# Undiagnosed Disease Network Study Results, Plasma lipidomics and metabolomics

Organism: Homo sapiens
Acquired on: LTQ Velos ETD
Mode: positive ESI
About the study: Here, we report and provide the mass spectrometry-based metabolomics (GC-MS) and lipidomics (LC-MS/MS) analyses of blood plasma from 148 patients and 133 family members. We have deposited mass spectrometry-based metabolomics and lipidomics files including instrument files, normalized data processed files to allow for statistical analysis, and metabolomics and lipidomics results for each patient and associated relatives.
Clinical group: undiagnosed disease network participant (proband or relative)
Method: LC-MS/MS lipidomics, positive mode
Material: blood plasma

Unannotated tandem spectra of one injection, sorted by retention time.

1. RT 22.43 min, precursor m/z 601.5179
601.5225:52 583.4674:30 545.4709:100 527.4218:84 517.4937:7 509.4440:42 505.4112:5 503.4256:10 491.4599:7 489.4437:7 475.3992:5 447.3967:5 433.4102:5 419.4422:6 339.2887:30 337.2668:14 335.3715:6 321.2676:10 319.2682:41 301.2513:5 265.2656:28 263.2098:32 247.2530:8 245.2316:17 175.1310:4 163.1092:7 149.0564:7 135.0527:7

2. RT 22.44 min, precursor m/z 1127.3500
1110.0854:64 1108.7479:34 1093.9935:28 1092.6952:29 1083.7415:14 1075.9231:18 1074.8235:24 1067.9663:16 1067.2549:34 1064.6187:15 1054.1990:16 986.2148:16 963.7009:50 944.3629:15 918.7631:15 880.5798:44 817.6261:33 815.7261:38 807.5729:93 793.8539:23 781.6041:27 778.5598:78 769.7159:13 748.5820:100 724.3126:19 579.5954:21 499.3646:38 485.1050:21

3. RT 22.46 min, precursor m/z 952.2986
903.1463:100 902.2367:15 681.1365:9 607.1405:4 533.1605:1 459.0728:1 385.0761:1 371.0317:1 355.0359:1 311.0728:3 237.0408:20

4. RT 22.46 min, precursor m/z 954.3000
313.0954:2 312.0989:2 311.0978:5 281.0507:2 239.0757:19 238.0799:25 237.0792:100 225.0449:1 224.0642:1 223.0637:5 221.0842:1 207.0685:3 163.0603:5 149.0448:1

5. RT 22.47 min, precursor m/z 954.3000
905.1207:100 904.3819:26 903.5689:5 683.0606:5 682.0612:3 681.0861:2 609.0878:3 608.1429:1 607.0308:1 312.0378:1 311.0569:2 238.9755:3 238.0311:4 237.0020:14

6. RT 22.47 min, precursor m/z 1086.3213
1051.0713:39 1039.7928:4 1037.1152:80 1036.4109:34 1026.7073:13 1025.7196:6 1021.1189:7 943.6036:7 901.4932:5 834.5376:4 811.6619:4 807.7896:5 798.9133:4 786.7443:5 779.3625:5 576.9106:12 519.1238:6 502.9946:72 445.0466:9 429.0067:73 415.0255:8 371.0192:11 355.0557:100 340.9522:5 324.9131:11 285.0143:4 281.0039:36 266.9254:5

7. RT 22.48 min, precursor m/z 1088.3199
1053.3291:40 1051.9449:23 1049.8817:14 1039.3672:100 1028.8402:14 1027.8014:14 1023.2919:18 1022.3060:15 929.1271:28 918.9759:15 726.5256:19 683.3582:25 579.1013:15 576.8744:16 563.3306:17 505.1084:24 504.2424:44 503.1149:21 446.0791:15 431.2355:17 430.0507:18 429.1762:42 357.1239:29 356.1523:27 355.0786:90 340.9897:40 281.1693:61 266.9663:15

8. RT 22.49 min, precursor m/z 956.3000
313.0939:3 312.0996:2 311.0981:4 283.0473:1 281.0515:2 241.0719:2 240.0766:8 239.0757:48 238.0799:41 237.0792:100 225.0590:2 224.0652:1 223.0634:6 209.0644:2 208.0694:1 207.0687:3 207.0322:1 163.0602:5 149.0450:2

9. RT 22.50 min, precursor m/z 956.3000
907.1391:100 906.4650:28 905.3020:4 685.0721:5 684.0960:2 683.0800:3 682.1304:1 611.1058:1 609.0583:2 240.0510:1 239.0074:6 237.9863:5 236.9912:10

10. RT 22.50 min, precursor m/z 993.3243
976.4107:29 975.7078:100 957.8198:26 933.7266:32 931.7924:43 908.6653:20 879.8869:24 843.8096:6 836.9617:8 796.3240:35 789.7714:9 749.4913:59 724.4620:10 711.6583:23 651.5545:11 537.4546:15 523.2237:12 470.3568:34 309.0179:6 297.1843:15 289.2580:7

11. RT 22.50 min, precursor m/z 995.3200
954.1984:57 952.8128:15 937.7207:83 922.8182:100 907.7431:19 877.8656:77 863.9883:59 862.6870:28 853.6288:39 839.8491:85 814.0139:35 773.0308:24 642.6713:26 592.4630:23 459.3058:57 435.1553:78

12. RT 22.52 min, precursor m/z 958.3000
942.2324:4 313.0961:5 241.0723:11 240.0770:28 239.0757:85 238.0802:53 237.0793:100 225.0587:4 223.0650:5 207.0685:4 163.0600:4
